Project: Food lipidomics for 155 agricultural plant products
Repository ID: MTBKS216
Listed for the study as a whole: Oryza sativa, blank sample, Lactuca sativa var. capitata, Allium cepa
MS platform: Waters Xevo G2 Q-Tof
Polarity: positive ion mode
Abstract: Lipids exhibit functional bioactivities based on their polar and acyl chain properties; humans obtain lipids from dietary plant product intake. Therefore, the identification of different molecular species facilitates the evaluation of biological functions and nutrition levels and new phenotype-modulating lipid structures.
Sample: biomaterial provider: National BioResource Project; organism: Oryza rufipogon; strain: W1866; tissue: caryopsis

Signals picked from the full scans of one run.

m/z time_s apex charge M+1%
916.7923 463 2.3e4 1 60
921.7505 463 3.6e3 1 36
1038.8400 463 2.7e3 1 66
890.7770 464 2.3e4 1 64
149.0239 466 2.4e3 - -
842.7185 468 3.1e4 1 56
847.6803 468 2.6e3 1 67
946.7621 468 2.0e3 - -
836.6473 469 4.4e3 1 50
766.6894 469 3.7e3 1 54
883.7500 469 1.9e3 - -
792.7053 473 2.8e4 1 54
866.7745 473 5.8e3 1 61
427.3776 473 2.3e3 - -
833.7317 473 2.3e3 1 66
868.7370 475 2.1e4 1 64
894.7541 477 2.6e5 1 62
892.7966 477 2.3e4 1 68
899.7129 477 1.2e4 1 61
935.7814 477 1.2e4 1 73
909.7632 477 3.4e3 - -
915.6828 479 5.5e3 1 66
908.7742 479 3.3e3 - -
924.7752 480 2.3e3 - -
918.8101 481 2.7e4 1 65
856.7392 481 8.7e3 1 69
818.7223 483 1.4e4 1 64
961.8428 483 2.0e3 - -
844.7373 485 3.0e5 1 58
885.7651 485 1.7e4 1 65
849.6915 485 1.4e4 1 62
960.8274 485 3.5e3 - -
865.6635 486 6.6e3 1 54
892.7839 486 3.1e3 - -
875.7118 490 9.8e3 1 59
891.6806 490 4.5e3 1 51
768.7025 490 2.6e3 1 63
870.7536 492 3.8e5 1 61
911.7823 492 1.8e4 1 72
986.8320 492 2.0e3 - -
987.6360 494 3.2e3 - -
926.8129 494 2.3e3 - -
925.7798 494 2.0e3 - -
896.7689 496 1.7e6 1 60
937.7966 496 5.5e4 1 67
924.7938 496 6.8e3 - -
910.7822 496 6.6e3 - -
917.7011 496 6.1e3 1 70
794.7196 496 6.0e3 1 54
1012.8535 496 5.1e3 1 62
967.8170 496 4.8e3 1 39
944.8228 496 3.4e3 1 58
1026.8643 496 2.9e3 - -
832.7391 497 9.3e3 - -
966.8112 497 3.8e3 - -
820.7378 499 2.6e5 1 55
858.7552 499 1.2e4 1 64
834.7464 499 3.4e3 - -
861.7649 502 1.4e4 1 67
825.6927 502 9.3e3 - -
841.6674 502 3.4e3 - -
920.8171 502 3.2e3 - -
936.8282 502 2.0e3 - -
851.7079 503 1.4e4 - -
867.6814 503 5.2e3 1 54
921.8320 503 2.1e3 - -
846.7534 505 3.0e5 1 59
887.7824 505 1.9e4 1 61
916.7897 505 2.7e3 - -
808.7349 506 2.8e3 - -
877.7305 508 1.1e4 - -
886.7851 508 6.5e3 - -
894.7027 508 2.8e3 - -
872.7688 510 3.4e6 1 60
913.7955 510 7.7e4 1 66
873.6563 510 4.5e4 - -
988.8479 510 6.5e3 1 62
1002.8674 510 4.2e3 1 63
963.6385 510 4.2e3 - -
875.5875 510 2.6e3 - -
928.8316 512 2.3e3 - -
898.7845 514 2.6e6 1 61
899.1739 514 1.2e4 - -
970.8250 514 2.1e3 1 44
939.8120 516 6.3e4 1 68
898.6191 516 9.0e3 - -
912.7971 516 6.1e3 - -
834.7500 516 5.4e3 - -
1015.8692 516 4.3e3 - -
968.8296 516 3.7e3 - -
969.8092 516 3.3e3 - -
1028.8788 516 3.0e3 1 69
796.7381 518 1.4e4 1 59
919.7153 518 5.9e3 - -
835.7588 518 4.6e3 - -
822.7537 520 1.3e5 1 59
860.7672 520 1.5e4 1 63
927.8133 520 2.2e3 - -
886.7846 522 1.5e4 1 61
924.8020 522 8.4e3 1 75
863.7820 522 7.5e3 1 60
853.7238 524 1.2e4 - -
869.6973 524 4.1e3 - -
848.7691 526 2.5e6 1 56
889.7956 526 6.6e4 1 59
850.0968 526 1.4e4 - -
862.7841 526 5.8e3 - -
964.8518 526 5.2e3 - -
978.8684 526 2.9e3 - -
849.0904 528 1.3e4 - -
879.7635 528 4.8e3 - -
575.5052 528 2.7e3 - -
874.7843 530 3.5e6 1 61
915.8109 530 6.9e4 1 62
875.1082 530 2.1e4 - -
1005.8862 530 2.2e3 - -
990.8740 532 4.6e3 1 80
1004.8730 532 2.1e3 - -
905.8187 534 4.1e3 - -
900.7997 536 2.8e6 1 61
941.8267 536 6.5e4 1 65
901.6946 536 3.7e4 - -
901.1881 536 2.0e4 - -
902.6724 536 1.1e4 - -
1016.8797 536 5.1e3 1 73
944.8200 536 4.6e3 - -
991.6670 536 3.2e3 1 38
836.7666 536 3.1e3 1 63
990.6673 536 2.2e3 - -
914.8160 538 5.6e3 - -
921.7285 538 4.3e3 1 68
970.8418 538 4.0e3 - -
1031.8975 538 2.2e3 - -
905.7581 540 1.1e4 1 66
926.8152 542 6.9e4 1 69
862.7825 542 2.1e4 1 62
824.7675 544 1.5e5 1 59
888.7987 544 2.1e4 1 71
865.7941 544 9.5e3 - -
678.6133 544 4.0e3 - -
856.7434 546 4.6e3 - -
920.8254 546 3.7e3 - -
850.7833 548 1.9e6 1 55
891.8105 548 5.1e4 1 58
966.8677 548 4.6e3 - -
577.5195 550 3.8e3 - -
876.8002 552 3.3e6 1 60
917.8269 552 6.8e4 1 66
877.1261 552 1.9e4 - -
992.8846 552 6.4e3 - -
881.7535 552 3.2e3 - -
876.4048 552 2.6e3 - -
1007.8998 552 2.1e3 - -
603.5357 555 3.3e3 - -
902.8160 557 2.8e6 1 60
904.1856 557 2.4e4 - -
903.1459 557 1.3e4 - -
993.6868 557 4.1e3 - -
903.0676 557 3.4e3 - -
903.5823 557 2.8e3 - -
943.8429 559 5.6e4 1 70
1018.9034 559 5.5e3 - -
692.6342 561 1.2e4 1 61
973.8633 561 2.9e3 1 80
907.7716 563 9.7e3 1 74
923.7435 563 4.3e3 1 47
972.8499 563 2.8e3 - -
864.8036 565 1.2e4 1 61
706.6529 565 7.5e3 1 48
409.3818 565 3.0e3 - -
942.8527 567 2.4e3 - -
928.8328 568 2.3e5 1 65
890.8164 568 1.8e4 1 64
969.8605 568 1.1e4 1 71
933.7890 568 1.1e4 1 67
949.7649 568 3.7e3 1 66
932.8393 568 3.1e3 - -
956.8598 568 2.9e3 - -
680.6343 570 2.4e4 1 43
383.3630 570 4.6e3 - -
916.8333 573 4.7e3 - -
706.6467 574 4.6e3 - -
693.6389 574 4.2e3 1 42
852.8011 575 8.0e4 1 57
893.8298 575 6.0e3 1 57
883.7716 577 1.3e4 1 47
899.7471 577 3.9e3 - -
878.8171 579 7.0e5 1 59
919.8458 579 2.6e4 1 64
720.6662 579 6.9e3 1 49
954.8492 579 6.8e3 - -
879.6887 579 4.0e3 - -
995.9079 579 2.0e3 - -
904.8319 583 9.3e5 1 61
694.6493 583 3.3e4 1 54
945.8591 583 3.1e4 1 65
905.7309 583 7.6e3 - -
397.3826 583 6.8e3 - -
909.7880 585 9.8e3 1 61
1020.9159 585 3.5e3 1 83
975.8808 585 2.9e3 1 47
925.7611 587 3.8e3 1 69
930.7004 589 2.6e3 - -
930.8471 591 2.4e5 1 65
971.8759 591 1.0e4 1 82
951.7765 591 3.4e3 1 95
937.8109 591 2.1e3 - -
935.8054 592 1.0e4 - -
892.8314 594 5.5e3 - -
977.7901 597 2.4e3 1 47
956.8636 599 6.7e4 1 64
982.8760 599 2.7e3 1 72
961.8191 599 4.9e3 - -
997.8910 599 4.9e3 1 74
984.8907 600 2.5e3 - -
962.8410 600 2.1e3 - -
918.8482 601 5.8e3 1 55
279.1589 601 2.5e3 - -
682.6462 602 2.2e3 - -
228.1981 603 2.0e3 - -
885.7909 604 2.5e3 - -
922.8771 604 2.0e3 1 32
944.8621 605 3.9e3 1 54
880.8324 606 3.7e4 1 59
921.8623 606 3.5e3 1 57
911.7977 607 1.1e4 - -
906.8470 608 2.7e5 1 63
947.8744 608 1.1e4 1 77
927.7756 608 3.2e3 1 67
920.8597 608 2.6e3 - -
913.8037 608 2.0e3 - -
982.8795 610 5.7e3 1 67
932.8631 613 3.3e5 1 65
973.8898 613 1.3e4 1 79
696.6639 613 3.9e3 1 51
937.8197 614 1.1e4 1 66
970.8829 614 3.5e3 1 72
946.8788 614 3.3e3 - -
1002.9116 614 3.1e3 1 78
1048.9465 614 2.0e3 1 69
953.7878 616 3.5e3 1 71
958.8791 621 6.8e4 1 66
979.8089 621 2.2e3 1 63
999.9040 621 5.5e3 1 67
963.8360 621 4.9e3 1 64
920.8640 625 3.4e3 1 58
392.2873 625 2.2e3 - -
989.8509 628 5.8e3 1 58
1025.9192 628 5.7e3 1 77
984.8943 629 7.4e4 1 71
1025.9323 629 4.5e3 - -
998.9070 629 2.1e3 1 74
1005.8269 630 2.9e3 1 61
946.8792 633 6.2e3 1 63
972.8953 636 4.8e3 1 82
908.8633 637 1.3e4 1 56
975.9070 637 7.0e3 1 72
940.8234 637 3.5e3 1 37
949.8959 637 2.1e3 1 50
955.8141 638 2.2e3 1 52
279.1589 638 2.1e3 - -
934.8787 639 9.2e4 1 64
939.8338 639 7.2e3 1 59
976.9056 640 3.8e3 1 42
974.9153 643 2.1e3 - -
1002.9250 645 5.2e3 1 49
981.8213 645 3.6e3 - -
998.9119 645 2.6e3 - -
981.8296 645 3.8e3 1 66
965.8488 646 8.7e3 1 66
1001.9217 646 7.6e3 - -
960.8944 647 1.2e5 1 66
1003.9172 647 2.0e3 - -
1027.9379 650 4.4e3 - -
986.9091 651 7.9e4 1 72
991.8651 652 5.3e3 1 78
1028.9403 653 4.4e3 1 29
1007.8288 653 2.2e3 1 69
948.8949 656 3.5e3 - -
949.9000 657 2.4e3 - -
974.9083 660 5.8e3 1 66
1012.9248 660 1.8e4 1 74
427.3783 665 2.3e3 - -
279.1606 666 2.4e3 - -
1000.9249 666 3.8e3 1 65
936.8909 669 7.8e3 1 62
983.8367 670 2.6e3 1 52
967.8671 671 5.5e3 1 57
962.9086 672 6.7e4 1 64
1003.9369 672 5.2e3 1 75
988.9246 675 9.8e4 1 69
993.8809 676 7.3e3 1 65
1029.9494 676 6.4e3 1 80
1009.8513 676 2.6e3 - -
251.1858 676 2.3e3 - -
1055.9641 684 2.0e3 1 56
1014.9366 685 1.8e4 1 65
1019.8897 685 2.0e3 1 54
392.2873 687 2.7e3 1 18
427.3785 689 2.5e3 - -
977.9282 689 2.1e3 - -
976.9233 690 2.9e3 - -
1016.9415 690 1.9e3 - -
1003.9365 693 2.5e3 - -
1002.9369 694 3.7e3 - -
391.2837 695 1.0e4 - -
392.2880 699 3.2e3 - -
964.9233 704 2.7e3 1 65
228.1971 705 2.9e3 - -
251.1860 705 2.0e3 - -
990.9382 709 1.9e4 1 70
1022.9150 712 2.0e3 - -
1057.9859 714 2.1e3 - -
1016.9537 714 2.5e4 1 65
1021.9130 714 2.4e3 - -
992.9613 714 2.2e3 - -
1058.9853 715 2.3e3 - -
279.1595 718 2.0e3 - -
149.9327 718 1.9e3 - -
279.1603 723 2.2e3 - -
251.1875 723 2.0e3 - -
170.1299 726 3.0e3 - -
419.3152 730 4.9e3 - -
427.3742 731 1.9e3 - -
392.2873 731 2.8e3 - -
427.3793 733 1.9e3 - -
279.1591 734 2.5e3 - -
170.1276 735 2.6e3 - -
147.9345 738 2.1e3 - -
420.3178 739 2.2e3 - -
149.0227 740 2.3e3 - -
188.9583 741 2.4e3 - -
251.1827 742 2.0e3 - -
121.1234 743 2.9e3 - -
149.9304 746 2.0e3 - -
419.3151 749 4.7e3 - -
427.3786 749 2.3e3 - -
170.1287 750 3.1e3 - -
228.1959 752 2.6e3 - -
147.9323 754 2.3e3 - -
1018.9773 755 4.2e3 - -
251.1851 760 2.0e3 1 12
149.9310 761 2.6e3 - -
279.1595 764 2.1e3 - -
147.9318 768 2.2e3 - -
251.1838 770 2.1e3 - -
541.8731 773 7.2e3 - -
527.8583 773 5.3e3 - -
555.8910 773 5.8e3 - -
495.8359 773 2.1e3 - -
146.9814 789 6.9e3 - -
144.9832 794 1.3e4 - -
183.1024 800 1.9e3 - -
211.1331 801 2.1e3 - -
227.1290 806 3.1e3 - -
211.1344 810 1.9e3 - -
183.1046 813 2.0e3 - -
169.0873 820 3.2e3 - -
211.1380 823 2.0e3 - -
211.1326 839 2.0e3 - -
183.1023 841 2.4e3 1 13
211.1342 842 2.0e3 - -
211.1321 861 2.1e3 - -
